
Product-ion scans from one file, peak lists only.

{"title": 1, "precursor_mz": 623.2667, "Mz": [245.116, 261.123, 279.133, 329.145, 342.135, 384.183, 391.154, 456.203, 460.204, 477.177, 539.133], "RelativeIntensity": [25, 4, 4, 6, 9, 9, 8, 7, 7, 100, 4]}

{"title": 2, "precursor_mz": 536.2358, "Mz": [330.062, 352.151], "RelativeIntensity": [48, 100]}

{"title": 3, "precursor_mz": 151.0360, "Mz": [73.532, 94.045], "RelativeIntensity": [100, 61]}

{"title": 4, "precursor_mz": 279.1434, "Mz": [200.106, 201.640, 209.627, 259.655], "RelativeIntensity": [42, 100, 50, 19]}

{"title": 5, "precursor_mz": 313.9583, "Mz": [185.457, 190.468, 198.457, 257.927, 270.927, 278.441, 291.441], "RelativeIntensity": [3, 4, 3, 3, 100, 5, 2]}

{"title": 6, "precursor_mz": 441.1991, "Mz": [151.076, 209.105], "RelativeIntensity": [12, 100]}

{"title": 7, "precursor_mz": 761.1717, "Mz": [371.079], "RelativeIntensity": [100]}

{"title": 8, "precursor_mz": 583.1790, "Mz": [320.589, 341.103, 385.093, 447.129], "RelativeIntensity": [26, 12, 2, 100]}

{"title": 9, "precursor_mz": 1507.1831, "Mz": [767.575, 1004.791], "RelativeIntensity": [44, 100]}

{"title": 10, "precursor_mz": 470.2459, "Mz": [230.163, 316.190], "RelativeIntensity": [100, 7]}

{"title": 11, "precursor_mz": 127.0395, "Mz": [124.024], "RelativeIntensity": [100]}

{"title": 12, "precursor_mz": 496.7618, "Mz": [314.202, 371.227, 457.253, 477.249], "RelativeIntensity": [2, 13, 100, 27]}

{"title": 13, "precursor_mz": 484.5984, "Mz": [338.178, 414.224], "RelativeIntensity": [4, 100]}

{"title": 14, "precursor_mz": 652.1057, "Mz": [344.063, 445.114, 564.118, 607.136], "RelativeIntensity": [25, 25, 17, 100]}

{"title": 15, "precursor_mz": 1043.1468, "Mz": [481.024, 941.053], "RelativeIntensity": [100, 11]}

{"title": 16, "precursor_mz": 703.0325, "Mz": [643.076, 701.034], "RelativeIntensity": [100, 58]}

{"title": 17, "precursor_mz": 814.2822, "Mz": [84.045, 130.051, 147.054, 432.172, 476.162, 594.225], "RelativeIntensity": [5, 23, 100, 32, 9, 12]}

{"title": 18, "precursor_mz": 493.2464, "Mz": [189.124, 212.134, 233.150, 237.125, 260.170, 392.718, 447.228, 467.227, 472.239], "RelativeIntensity": [41, 9, 64, 11, 9, 3, 21, 12, 100]}

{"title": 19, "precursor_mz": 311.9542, "Mz": [133.477, 153.992, 174.505, 265.442, 283.959], "RelativeIntensity": [16, 100, 40, 5, 3]}

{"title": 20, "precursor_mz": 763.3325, "Mz": [676.298], "RelativeIntensity": [100]}

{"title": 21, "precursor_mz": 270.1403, "Mz": [166.114, 192.118, 221.121], "RelativeIntensity": [100, 27, 37]}

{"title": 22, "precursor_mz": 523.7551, "Mz": [231.171, 428.246, 450.254], "RelativeIntensity": [100, 10, 7]}

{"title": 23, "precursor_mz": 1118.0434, "Mz": [738.372, 751.020, 1107.052], "RelativeIntensity": [6, 26, 100]}

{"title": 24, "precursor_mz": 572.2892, "Mz": [263.139, 336.185], "RelativeIntensity": [100, 7]}

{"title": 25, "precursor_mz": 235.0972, "Mz": [178.053, 198.566], "RelativeIntensity": [100, 14]}

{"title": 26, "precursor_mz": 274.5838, "Mz": [254.068], "RelativeIntensity": [100]}

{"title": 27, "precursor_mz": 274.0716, "Mz": [169.533], "RelativeIntensity": [100]}

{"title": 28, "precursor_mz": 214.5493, "Mz": [136.039], "RelativeIntensity": [100]}

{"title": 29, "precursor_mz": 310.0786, "Mz": [202.601], "RelativeIntensity": [100]}

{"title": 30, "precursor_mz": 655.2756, "Mz": [328.142], "RelativeIntensity": [100]}
